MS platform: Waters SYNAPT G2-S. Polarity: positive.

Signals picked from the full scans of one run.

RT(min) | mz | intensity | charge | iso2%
5.08 | 823.7498 | 3.8e2 | - | -
5.08 | 109.1019 | 3.7e2 | - | -
5.16 | 701.4149 | 6.2e2 | - | -
5.16 | 533.3425 | 5.8e2 | - | -
5.16 | 307.2002 | 5.8e2 | - | -
5.16 | 430.0878 | 5.5e2 | - | -
5.16 | 193.1451 | 5.0e2 | - | -
5.16 | 331.1504 | 4.8e2 | - | -
5.16 | 371.3253 | 4.6e2 | - | -
5.16 | 729.2205 | 4.3e2 | - | -
5.16 | 621.3989 | 3.8e2 | - | -
5.16 | 761.3966 | 3.3e2 | - | -
5.16 | 121.0395 | 3.2e2 | - | -
5.21 | 476.3064 | 6.3e2 | - | -
5.21 | 297.2162 | 6.0e2 | - | -
5.21 | 221.0864 | 4.4e2 | - | -
5.21 | 477.3004 | 4.3e2 | - | -
5.21 | 427.3858 | 3.8e2 | - | -
5.21 | 517.3542 | 3.5e2 | - | -
5.21 | 165.0527 | 2.3e2 | - | -
5.29 | 318.2788 | 4.1e2 | - | -
5.29 | 193.1692 | 3.2e2 | - | -
5.35 | 357.0628 | 6.1e2 | - | -
5.35 | 234.1853 | 4.9e2 | - | -
5.35 | 305.1856 | 4.6e2 | - | -
5.35 | 236.1647 | 4.2e2 | - | -
5.41 | 512.4182 | 5.1e2 | - | -
5.41 | 296.2932 | 4.4e2 | - | -
5.41 | 187.1264 | 4.0e2 | - | -
5.41 | 313.3196 | 3.2e2 | - | -
5.49 | 105.9537 | 3.7e2 | - | -
5.49 | 268.2990 | 3.5e2 | - | -
5.55 | 538.1551 | 6.6e2 | - | -
5.55 | 153.1389 | 5.3e2 | - | -
5.55 | 241.2360 | 4.4e2 | - | -
5.55 | 182.1735 | 4.3e2 | - | -
5.55 | 164.1063 | 3.7e2 | - | -
5.55 | 224.1644 | 3.3e2 | - | -
5.55 | 102.9683 | 2.9e2 | - | -
5.63 | 804.2426 | 7.1e2 | - | -
5.63 | 824.7655 | 6.3e2 | - | -
5.63 | 225.1587 | 5.7e2 | - | -
5.63 | 459.2838 | 5.2e2 | - | -
5.63 | 343.0146 | 4.4e2 | - | -
5.63 | 376.3547 | 3.5e2 | - | -
5.69 | 726.2354 | 7.1e2 | - | -
5.69 | 541.2616 | 6.3e2 | - | -
5.69 | 381.1086 | 6.0e2 | - | -
5.69 | 417.0354 | 5.1e2 | - | -
5.69 | 673.3388 | 4.8e2 | - | -
5.69 | 118.0653 | 4.5e2 | - | -
5.69 | 407.3347 | 4.2e2 | - | -
5.69 | 702.4094 | 4.0e2 | - | -
5.69 | 369.4276 | 3.1e2 | - | -
5.69 | 129.1023 | 2.8e2 | - | -
5.69 | 503.3311 | 2.7e2 | - | -
5.77 | 158.0126 | 6.5e2 | - | -
5.77 | 360.2429 | 4.5e2 | - | -
5.77 | 848.7661 | 3.9e2 | - | -
5.83 | 808.7389 | 5.1e2 | - | -
5.83 | 183.1932 | 5.1e2 | - | -
5.83 | 357.2397 | 4.2e2 | - | -
5.83 | 312.3600 | 3.8e2 | - | -
5.83 | 233.1631 | 3.1e2 | - | -
5.83 | 753.2374 | 2.7e2 | - | -
5.83 | 290.1746 | 2.7e2 | - | -
5.88 | 291.1391 | 4.0e2 | - | -
5.96 | 399.2473 | 7.0e2 | - | -
5.96 | 723.5027 | 5.8e2 | - | -
5.96 | 259.2821 | 4.8e2 | - | -
5.96 | 849.7659 | 4.0e2 | - | -
5.96 | 571.2698 | 3.7e2 | - | -
5.96 | 348.1547 | 3.1e2 | - | -
5.96 | 310.2188 | 3.1e2 | - | -
5.96 | 701.3921 | 2.9e2 | - | -
6.02 | 374.3382 | 5.8e2 | - | -
6.02 | 136.9404 | 4.7e2 | - | -
6.02 | 325.2099 | 3.7e2 | - | -
6.02 | 224.1758 | 3.6e2 | - | -
6.02 | 319.1133 | 3.4e2 | - | -
6.02 | 253.1911 | 3.1e2 | - | -
6.10 | 533.3386 | 5.5e2 | - | -
6.10 | 468.3886 | 5.2e2 | - | -
6.10 | 706.1376 | 5.1e2 | - | -
6.10 | 371.1011 | 4.7e2 | - | -
6.10 | 680.4752 | 3.2e2 | - | -
6.10 | 166.1087 | 2.7e2 | - | -
6.16 | 283.0464 | 5.4e2 | - | -
6.16 | 357.0640 | 4.9e2 | - | -
6.16 | 823.7458 | 4.5e2 | - | -
6.16 | 319.2820 | 3.7e2 | - | -
6.24 | 696.4359 | 4.3e2 | - | -
6.24 | 614.1746 | 3.8e2 | - | -
6.24 | 294.9284 | 3.0e2 | - | -
6.30 | 395.3099 | 6.7e2 | - | -
6.30 | 240.9871 | 5.8e2 | - | -
6.30 | 541.2551 | 5.7e2 | - | -
6.30 | 388.3942 | 5.0e2 | - | -
6.30 | 819.3911 | 4.3e2 | - | -
6.30 | 380.2938 | 4.3e2 | - | -
